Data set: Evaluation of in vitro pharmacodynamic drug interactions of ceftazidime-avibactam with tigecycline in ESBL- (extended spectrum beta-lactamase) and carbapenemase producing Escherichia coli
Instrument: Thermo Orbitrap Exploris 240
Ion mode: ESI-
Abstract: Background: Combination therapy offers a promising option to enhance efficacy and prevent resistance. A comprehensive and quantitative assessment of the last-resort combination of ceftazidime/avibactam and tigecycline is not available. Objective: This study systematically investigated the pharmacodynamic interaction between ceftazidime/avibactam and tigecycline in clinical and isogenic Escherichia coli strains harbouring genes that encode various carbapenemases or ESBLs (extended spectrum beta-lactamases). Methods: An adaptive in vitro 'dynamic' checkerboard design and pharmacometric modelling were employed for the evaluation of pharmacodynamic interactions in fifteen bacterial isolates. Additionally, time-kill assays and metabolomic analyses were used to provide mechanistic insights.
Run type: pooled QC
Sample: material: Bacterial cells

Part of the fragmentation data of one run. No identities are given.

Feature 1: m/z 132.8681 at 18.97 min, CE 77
m/z RA
132.868 100.0
106.041 3.2
91.030 1.4
65.015 3.7
41.015 1.1

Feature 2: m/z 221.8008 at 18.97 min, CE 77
m/z RA
221.801 15.0
159.887 9.6
124.920 3.5
123.961 3.4
123.902 100.0
93.047 3.4
61.989 12.2

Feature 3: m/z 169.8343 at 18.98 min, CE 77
m/z RA
169.834 26.2
134.866 100.0
132.868 32.3

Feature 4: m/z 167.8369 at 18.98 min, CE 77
m/z RA
167.837 12.8
132.868 100.0

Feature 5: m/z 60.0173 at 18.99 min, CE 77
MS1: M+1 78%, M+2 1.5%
m/z RA
60.017 100.0
59.985 2.4

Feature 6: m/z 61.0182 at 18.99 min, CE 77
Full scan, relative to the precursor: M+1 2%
m/z RA
61.018 100.0
48.046 0.5

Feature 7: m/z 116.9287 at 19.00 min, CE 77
m/z RA
116.928 100.0
99.926 36.9
90.010 4.9
86.941 0.9

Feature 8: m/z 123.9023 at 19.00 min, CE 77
m/z RA
123.902 100.0
82.041 11.2
82.031 3.5
65.015 2.1
41.999 4.1
41.015 20.6

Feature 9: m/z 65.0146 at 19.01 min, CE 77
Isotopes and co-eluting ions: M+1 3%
m/z RA
65.015 100.0
64.007 2.1

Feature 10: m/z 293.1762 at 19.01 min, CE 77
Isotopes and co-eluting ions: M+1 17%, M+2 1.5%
m/z RA
293.181 5.3
274.882 4.4
249.187 2.5
236.106 66.8
221.182 4.5
221.155 100.0
221.133 1.5
220.147 48.0
218.098 2.5
194.974 5.0
193.160 5.0
192.116 7.3
136.094 2.4
106.041 3.0
96.960 3.0
71.014 8.4
61.004 2.5

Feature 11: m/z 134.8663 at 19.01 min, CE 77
m/z RA
134.866 100.0
99.926 4.2

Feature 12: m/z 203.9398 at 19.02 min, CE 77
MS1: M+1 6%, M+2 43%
m/z RA
192.030 7.1
190.103 6.4
114.937 26.5
106.041 100.0
99.117 6.8

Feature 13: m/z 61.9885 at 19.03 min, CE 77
m/z RA
61.989 100.0
45.994 6.8

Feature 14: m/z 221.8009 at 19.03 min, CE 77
m/z RA
221.801 11.5
182.127 3.0
159.888 5.0
138.947 3.0
123.902 100.0
61.989 10.5

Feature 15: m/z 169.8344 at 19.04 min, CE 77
m/z RA
169.834 14.3
134.866 100.0
132.868 32.1

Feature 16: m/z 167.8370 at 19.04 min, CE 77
m/z RA
167.837 14.1
132.868 100.0

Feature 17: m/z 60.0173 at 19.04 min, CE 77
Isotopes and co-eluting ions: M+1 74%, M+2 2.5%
m/z RA
60.017 100.0
59.985 1.8

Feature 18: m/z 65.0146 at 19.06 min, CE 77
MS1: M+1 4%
m/z RA
65.015 100.0
64.007 3.0

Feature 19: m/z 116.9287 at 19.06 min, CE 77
m/z RA
116.928 100.0
99.926 38.4
90.010 4.9
56.069 1.0
51.028 0.9

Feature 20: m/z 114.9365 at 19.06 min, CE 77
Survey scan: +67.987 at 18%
m/z RA
114.936 100.0
97.932 6.9
85.955 3.4
73.041 9.6

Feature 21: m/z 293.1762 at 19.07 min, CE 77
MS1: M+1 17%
m/z RA
293.178 5.7
274.882 3.6
236.106 66.3
221.182 4.5
221.155 100.0
220.147 52.1
194.975 2.2
193.161 3.2
192.117 6.4
96.960 3.6
71.014 6.4

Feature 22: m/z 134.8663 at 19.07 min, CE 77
m/z RA
134.866 100.0
99.926 5.7
44.063 0.8

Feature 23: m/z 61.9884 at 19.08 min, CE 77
m/z RA
61.989 100.0
45.994 6.9

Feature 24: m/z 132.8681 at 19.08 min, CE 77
m/z RA
132.868 100.0
106.041 3.4
91.030 1.3
65.015 3.6
41.015 1.0

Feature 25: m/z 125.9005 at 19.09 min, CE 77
m/z RA
125.900 100.0
80.778 2.7
75.383 2.7
45.464 2.5

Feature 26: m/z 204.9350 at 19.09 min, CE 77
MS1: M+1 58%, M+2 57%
m/z RA
107.036 100.0
99.522 8.7
92.237 9.6
74.675 9.7
65.015 11.7

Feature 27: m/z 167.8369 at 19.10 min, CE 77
m/z RA
167.837 7.6
132.868 100.0

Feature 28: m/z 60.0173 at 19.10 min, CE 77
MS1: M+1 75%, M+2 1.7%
m/z RA
60.017 100.0
59.985 2.4

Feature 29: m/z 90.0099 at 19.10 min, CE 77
m/z RA
90.010 100.0
43.066 2.9

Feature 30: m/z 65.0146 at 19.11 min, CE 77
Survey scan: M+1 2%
m/z RA
65.015 100.0
64.007 3.3

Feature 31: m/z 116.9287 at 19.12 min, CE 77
m/z RA
116.928 100.0
99.926 32.9
90.010 3.9

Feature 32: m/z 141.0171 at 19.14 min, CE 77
m/z RA
141.021 3.9
59.014 100.0
42.976 2.6
41.061 2.6

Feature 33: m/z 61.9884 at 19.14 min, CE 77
m/z RA
61.989 100.0
45.994 6.8

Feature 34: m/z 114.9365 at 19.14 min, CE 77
m/z RA
114.936 100.0
97.932 8.1
73.041 8.4
64.019 4.8
48.968 3.3

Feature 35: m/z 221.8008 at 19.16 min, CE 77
m/z RA
221.800 7.5
159.887 8.7
123.902 100.0
61.989 15.3

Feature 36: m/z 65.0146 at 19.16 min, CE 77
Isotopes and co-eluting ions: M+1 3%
m/z RA
65.015 100.0
64.007 2.9

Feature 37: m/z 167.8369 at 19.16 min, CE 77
m/z RA
167.837 14.1
132.868 100.0
40.300 1.0

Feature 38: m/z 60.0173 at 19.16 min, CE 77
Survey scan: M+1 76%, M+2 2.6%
m/z RA
60.017 100.0
59.985 2.2

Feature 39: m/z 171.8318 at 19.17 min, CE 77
m/z RA
171.832 18.4
136.863 96.4
134.866 100.0
130.042 2.3
83.025 7.1
50.979 1.7

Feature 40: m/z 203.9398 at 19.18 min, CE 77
m/z RA
203.942 11.5
193.003 8.6
172.914 9.3
128.973 10.0
114.936 62.6
106.041 100.0
46.057 8.0

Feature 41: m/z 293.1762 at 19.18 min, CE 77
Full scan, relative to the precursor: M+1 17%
m/z RA
293.179 6.0
274.881 7.2
236.106 75.4
236.075 2.5
230.123 2.3
221.155 100.0
221.133 1.5
220.147 51.9
194.976 2.2
193.163 2.4
192.116 4.2
106.041 3.3
96.960 3.6
71.014 4.9

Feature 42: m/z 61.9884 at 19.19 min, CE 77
m/z RA
61.988 100.0
45.994 6.3

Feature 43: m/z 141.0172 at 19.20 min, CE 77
m/z RA
99.057 4.2
66.977 3.0
59.014 100.0

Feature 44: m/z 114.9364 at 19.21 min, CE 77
m/z RA
114.936 100.0
97.932 7.1
73.041 17.7
67.922 3.1
66.057 3.1
47.026 3.0
41.999 4.4

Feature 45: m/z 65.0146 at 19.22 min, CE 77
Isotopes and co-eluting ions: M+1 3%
m/z RA
65.015 100.0
64.007 2.4

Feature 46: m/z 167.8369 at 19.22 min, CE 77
m/z RA
167.837 13.5
132.868 100.0
66.010 1.2

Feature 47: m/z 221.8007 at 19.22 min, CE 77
m/z RA
221.801 10.4
195.067 4.0
159.888 5.8
154.989 3.5
123.902 100.0
85.994 3.1
61.989 9.8

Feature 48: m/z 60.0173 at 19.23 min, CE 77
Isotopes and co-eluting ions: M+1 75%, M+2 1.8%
m/z RA
60.017 100.0
59.985 1.7

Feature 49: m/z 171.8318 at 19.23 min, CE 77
m/z RA
171.832 36.6
136.863 99.2
134.866 100.0
130.042 10.4
106.042 3.8
83.025 6.9
41.015 3.5

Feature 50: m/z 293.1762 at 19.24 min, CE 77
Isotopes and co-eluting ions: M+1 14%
m/z RA
293.179 5.3
279.310 2.4
274.881 5.5
236.106 59.1
221.155 100.0
220.147 50.9
218.094 4.3
193.160 4.2
192.116 6.3
131.962 2.2
96.961 2.8
71.014 6.1
56.051 2.3
53.993 2.2

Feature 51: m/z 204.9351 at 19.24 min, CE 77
m/z RA
107.999 5.0
107.037 100.0
65.015 13.8
